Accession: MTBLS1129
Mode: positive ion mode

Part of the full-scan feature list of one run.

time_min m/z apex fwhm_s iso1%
10.74 338.901 3.3e3 22 -
10.74 216.947 2.8e3 3 -
10.75 265.900 3.4e3 3 -
10.75 169.046 2.7e3 32 -
10.77 243.919 2.7e3 12 -
10.78 226.952 3.5e3 3 -
10.78 102.013 3.3e3 31 -
10.79 322.871 3.3e3 19 -
10.79 363.897 3.3e3 5 -
10.80 218.974 1.3e4 23 -
10.81 247.891 7.1e3 2 -
10.81 210.939 3.6e3 12 -
10.82 340.882 2.8e3 12 -
10.82 247.894 6.2e3 5 -
10.82 158.482 3.1e3 23 -
10.83 241.884 3.4e3 4 -
10.83 279.913 3.0e3 5 -
10.83 278.891 2.9e3 4 -
10.83 302.928 7.4e3 19 -
10.83 199.974 4.7e3 6 -
10.84 155.988 5.0e3 4 -
10.85 272.929 4.0e3 5 -
10.85 226.955 2.8e3 5 -
10.86 266.878 2.8e3 9 -
10.86 129.953 6.9e3 8 -
10.86 175.535 3.8e3 23 -
10.87 279.092 7.0e3 16 -
10.87 155.993 5.1e3 3 -
10.88 157.464 3.4e3 17 -
10.88 234.946 7.4e3 24 -
10.89 252.968 3.5e3 7 -
10.90 111.982 1.5e4 2 -
10.90 334.871 7.0e3 22 -
10.90 210.934 3.4e3 6 -
10.91 259.895 9.0e3 3 -
10.91 152.997 4.1e3 32 -
10.92 114.966 1.2e4 39 -
10.92 276.899 1.0e4 4 -
10.92 318.899 1.0e4 23 -
10.92 248.900 6.0e3 5 -
10.92 277.870 5.5e3 5 -
10.92 336.908 4.5e3 30 -
10.92 246.861 4.2e3 24 -
10.93 129.953 8.1e3 24 -
10.93 72.937 4.4e3 43 -
10.93 275.888 4.3e3 4 -
10.93 295.881 4.0e3 24 -
10.93 145.957 5.5e3 33 -
10.94 166.470 4.6e3 26 -
10.94 279.913 3.2e3 5 -
10.94 136.951 2.7e3 14 -
10.94 184.986 3.5e3 2 -
10.95 202.997 3.6e3 22 -
10.95 210.936 3.3e3 19 -
10.95 261.898 5.4e3 15 -
10.96 259.892 1.0e4 15 -
10.96 236.939 8.3e3 4 -
10.96 260.922 6.0e3 7 -
10.97 155.988 5.5e3 4 -
10.98 259.895 9.6e3 3 -
10.98 288.923 2.9e3 3 -
10.99 277.860 5.2e3 8 -
10.99 193.926 4.0e3 8 -
11.00 198.939 1.7e4 1 -
11.00 131.084 1.2e4 1 -
11.00 77.038 1.2e4 1 -
11.00 220.873 9.3e3 2 -
11.00 280.093 6.9e3 2 -
11.00 368.843 6.7e3 3 -
11.00 229.141 5.3e3 3 -
11.00 495.794 3.2e3 3 -
11.01 236.942 8.8e3 3 -
11.01 323.878 6.0e3 15 -
11.01 304.892 3.0e3 23 -
11.01 266.878 2.7e3 7 -
11.01 200.995 1.2e4 32 -
11.02 236.070 1.7e4 7 -
11.03 219.899 6.6e3 20 -
11.03 323.878 4.4e3 19 -
11.03 193.931 3.8e3 2 -
11.03 275.885 3.0e3 2 -
11.04 142.969 1.3e4 2 -
11.04 236.073 1.9e4 3 -
11.04 216.086 3.5e3 4 -
11.04 231.904 3.4e3 2 -
11.05 248.900 5.7e3 7 -
11.07 142.082 1.2e4 23 -
11.07 279.096 6.0e3 3 -
11.07 155.988 4.5e3 2 -
11.09 305.900 5.6e3 27 -
11.09 236.939 7.8e3 5 -
11.09 277.860 4.5e3 4 -
11.12 260.925 5.4e3 5 -
11.12 220.166 3.1e3 7 -
11.14 259.895 6.8e3 12 -
11.14 232.930 4.1e3 3 -
11.14 257.975 2.8e3 8 -
11.15 236.942 7.9e3 4 -
11.15 290.945 3.5e3 4 -
11.15 220.169 3.0e3 3 -
11.16 355.039 4.4e3 16 -
11.16 232.927 3.9e3 3 -
11.16 216.086 2.8e3 2 -
11.16 155.978 4.4e3 8 -
11.18 111.969 8.2e3 22 -
11.20 279.907 4.0e3 5 -
11.20 220.023 3.0e3 3 -
11.20 277.860 3.2e3 13 -
11.21 261.895 3.8e3 5 -
11.21 272.929 3.2e3 7 -
11.22 237.074 3.2e3 14 -
11.23 279.092 5.5e3 18 -
11.24 355.041 4.5e3 36 -
11.25 247.894 4.4e3 10 -
11.25 260.925 4.5e3 3 -
11.25 257.975 3.3e3 3 -
11.26 279.910 3.6e3 3 -
11.27 145.002 3.4e3 2 -
11.29 142.976 1.2e4 6 -
11.29 336.906 2.7e3 8 -
11.29 261.898 4.0e3 14 -
11.29 255.006 2.8e3 6 -
11.30 241.979 3.1e3 3 -
11.30 234.946 3.3e3 5 -
11.31 220.169 4.0e3 3 -
11.31 306.930 2.7e3 46 -
11.31 257.979 4.1e3 3 -
11.32 220.023 4.2e3 11 -
11.33 273.955 1.2e4 2 -
11.34 273.951 1.2e4 32 -
11.35 257.975 4.0e3 2 -
11.36 232.930 5.1e3 4 -
11.37 237.074 3.9e3 6 -
11.37 247.891 3.9e3 6 -
11.38 176.972 4.1e3 38 -
11.38 272.933 3.5e3 7 -
11.39 219.899 5.1e3 26 -
11.40 276.899 3.9e3 11 -
11.41 255.010 2.9e3 3 -
11.42 257.979 4.5e3 4 -
11.42 273.955 1.3e4 3 -
11.42 234.946 2.7e3 2 -
11.45 247.894 3.7e3 2 -
11.45 258.887 2.7e3 9 -
11.46 273.951 1.2e4 3 -
11.46 279.907 4.7e3 3 -
11.46 237.077 4.3e3 6 -
11.47 218.977 4.8e3 2 -
11.47 145.003 3.4e3 9 -
11.47 236.942 6.7e3 2 -
11.50 198.940 1.7e4 2 -
11.50 77.037 1.6e4 1 -
11.50 273.955 1.4e4 2 -
11.50 350.834 1.0e4 1 -
11.50 100.111 1.0e4 1 -
11.50 220.873 9.7e3 3 -
11.50 231.907 8.0e3 23 -
11.50 368.844 6.2e3 2 -
11.50 229.142 3.1e3 7 -
11.50 302.077 3.1e3 2 -
11.51 247.891 3.9e3 6 -
11.51 216.086 3.8e3 30 -
11.51 185.562 2.9e3 8 -
11.53 156.041 5.6e3 22 -
11.53 199.190 2.9e3 5 -
11.54 255.010 2.8e3 5 -
11.55 261.898 3.4e3 4 -
11.59 218.974 4.3e3 3 -
11.59 279.910 4.0e3 3 -
11.59 260.925 3.3e3 2 -
11.59 185.560 2.9e3 19 -
11.61 219.896 4.1e3 8 -
11.61 274.961 3.1e3 5 -
11.61 126.994 3.8e3 7 -
11.62 247.894 3.1e3 3 -
11.62 101.950 2.9e3 26 -
11.63 220.166 4.5e3 21 -
11.63 241.976 2.7e3 3 -
11.64 274.965 2.8e3 3 -
11.65 255.942 8.8e3 22 -
11.65 261.898 3.4e3 14 -
11.65 260.925 3.4e3 3 -
11.65 232.927 5.4e3 5 -
11.65 247.894 3.4e3 2 -
11.66 257.979 5.1e3 3 -
11.66 279.907 3.7e3 3 -
11.67 274.961 2.7e3 2 -
11.70 247.891 3.8e3 17 -
11.70 255.010 3.1e3 4 -
11.70 255.006 3.0e3 6 -
11.71 165.047 5.8e3 47 -
11.71 272.933 3.8e3 6 -
11.73 231.907 4.8e3 8 -
11.74 260.922 2.9e3 4 -
11.74 126.990 3.7e3 5 -
11.75 218.977 4.0e3 2 -
11.75 272.936 3.9e3 4 -
11.76 241.979 3.1e3 4 -
11.77 239.969 3.0e3 3 -
11.77 145.000 3.5e3 16 -
11.79 260.925 3.2e3 4 -
11.79 216.083 3.0e3 3 -
11.82 156.041 6.3e3 18 15
11.82 220.166 4.3e3 5 19
11.82 241.979 3.6e3 3 -
11.82 274.961 3.1e3 7 -
11.83 257.975 5.3e3 23 -
11.85 156.963 2.8e3 11 -
11.86 257.979 5.6e3 8 -
11.86 279.910 3.8e3 4 -
11.89 279.907 4.3e3 3 -
11.89 357.082 2.7e3 3 -
11.90 241.983 3.3e3 3 -
11.92 272.933 3.6e3 2 -
11.93 241.979 3.2e3 3 -
11.94 145.001 4.2e3 6 -
11.94 218.974 4.1e3 6 -
11.95 241.976 3.2e3 2 -
11.96 272.933 4.2e3 1 -
